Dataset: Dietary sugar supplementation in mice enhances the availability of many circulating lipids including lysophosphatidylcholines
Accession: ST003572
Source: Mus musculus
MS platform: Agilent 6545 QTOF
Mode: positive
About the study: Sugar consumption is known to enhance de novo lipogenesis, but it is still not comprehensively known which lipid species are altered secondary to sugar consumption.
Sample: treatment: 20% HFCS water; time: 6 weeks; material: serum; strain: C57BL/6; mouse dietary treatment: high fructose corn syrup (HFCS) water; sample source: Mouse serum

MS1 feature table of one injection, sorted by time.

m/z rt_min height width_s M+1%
253.1 1.51 6.3e2 11 -
467.4 1.51 4.6e2 2 -
281.0 1.51 3.2e2 4 -
203.1 1.52 1.2e3 6 -
193.1 1.52 1.0e3 5 -
289.2 1.52 9.6e2 5 -
391.8 1.52 4.4e2 2 -
682.8 1.52 4.3e2 3 -
311.2 1.52 3.7e2 6 -
245.1 1.53 9.4e2 12 -
189.1 1.53 6.5e2 19 -
462.8 1.53 6.0e2 8 -
347.2 1.53 4.0e2 5 -
333.2 1.53 3.9e2 4 -
208.1 1.53 3.5e2 8 -
334.3 1.53 3.4e2 7 -
513.4 1.54 1.8e3 4 35
300.7 1.54 1.0e3 4 -
434.8 1.54 6.5e2 3 -
188.2 1.54 6.2e2 4 -
400.3 1.54 6.0e2 7 -
202.1 1.54 5.7e2 8 -
488.3 1.54 5.1e2 2 -
246.2 1.54 4.8e2 5 -
191.1 1.54 4.7e2 18 -
330.2 1.54 4.6e2 3 -
302.2 1.54 4.5e2 5 -
430.3 1.54 4.2e2 7 -
298.2 1.54 3.9e2 6 -
660.8 1.54 3.8e2 5 -
153.1 1.55 2.0e3 4 13
1051.7 1.55 1.1e3 3 55
236.2 1.55 7.6e2 5 -
340.2 1.55 7.3e2 5 -
184.2 1.55 7.2e2 9 -
444.3 1.55 5.2e2 9 -
356.2 1.55 4.9e2 8 -
435.3 1.55 4.8e2 3 -
180.1 1.55 4.3e2 5 -
209.1 1.55 4.1e2 10 -
325.2 1.55 3.9e2 7 -
372.3 1.55 3.9e2 5 -
179.2 1.55 3.1e2 2 -
440.9 1.55 9.7e2 20 -
504.3 1.55 5.4e2 5 -
504.9 1.55 4.3e2 3 -
428.3 1.55 4.1e2 3 -
223.1 1.55 3.6e2 11 -
167.1 1.56 1.1e3 5 -
170.1 1.56 9.2e2 5 -
264.2 1.56 6.6e2 5 -
576.4 1.56 5.8e2 6 -
456.8 1.56 4.6e2 6 -
351.9 1.56 4.5e2 4 -
461.3 1.56 3.3e2 3 -
351.2 1.57 1.6e3 5 -
351.6 1.57 1.2e3 4 -
576.9 1.57 5.4e2 4 -
320.2 1.57 5.0e2 9 -
215.1 1.58 2.1e3 5 -
418.9 1.58 1.2e3 29 -
175.1 1.58 5.6e2 21 -
163.1 1.58 3.4e2 4 -
414.3 1.58 3.4e2 5 -
207.2 1.58 3.3e2 6 -
192.2 1.59 9.6e2 3 -
237.1 1.59 8.2e2 6 -
287.1 1.59 7.9e2 7 -
616.8 1.59 7.8e2 20 -
278.2 1.59 6.9e2 2 -
263.2 1.59 6.9e2 2 -
250.2 1.59 6.7e2 9 -
229.2 1.59 4.8e2 7 -
638.8 1.59 4.7e2 16 -
334.7 1.59 4.5e2 3 -
640.4 1.59 3.9e2 4 -
472.3 1.59 3.9e2 7 -
181.2 1.60 1.3e3 2 -
166.1 1.60 1.2e3 9 -
202.2 1.60 9.3e2 8 -
238.1 1.60 9.2e2 6 -
206.1 1.60 6.0e2 5 -
386.3 1.60 5.0e2 5 -
252.2 1.60 4.2e2 8 -
488.3 1.60 4.1e2 4 -
243.2 1.60 3.8e2 5 -
596.4 1.60 3.7e2 5 -
212.1 1.60 3.5e2 13 -
219.2 1.60 3.5e2 2 -
323.2 1.60 3.5e2 9 -
370.2 1.60 3.3e2 3 -
307.2 1.60 3.1e2 4 -
167.2 1.60 1.3e3 6 -
197.1 1.60 1.1e3 4 -
169.1 1.60 5.5e2 10 -
814.8 1.60 5.4e2 23 -
400.3 1.60 4.7e2 4 -
241.1 1.60 4.6e2 6 -
684.4 1.60 4.5e2 6 -
892.5 1.60 4.1e2 9 -
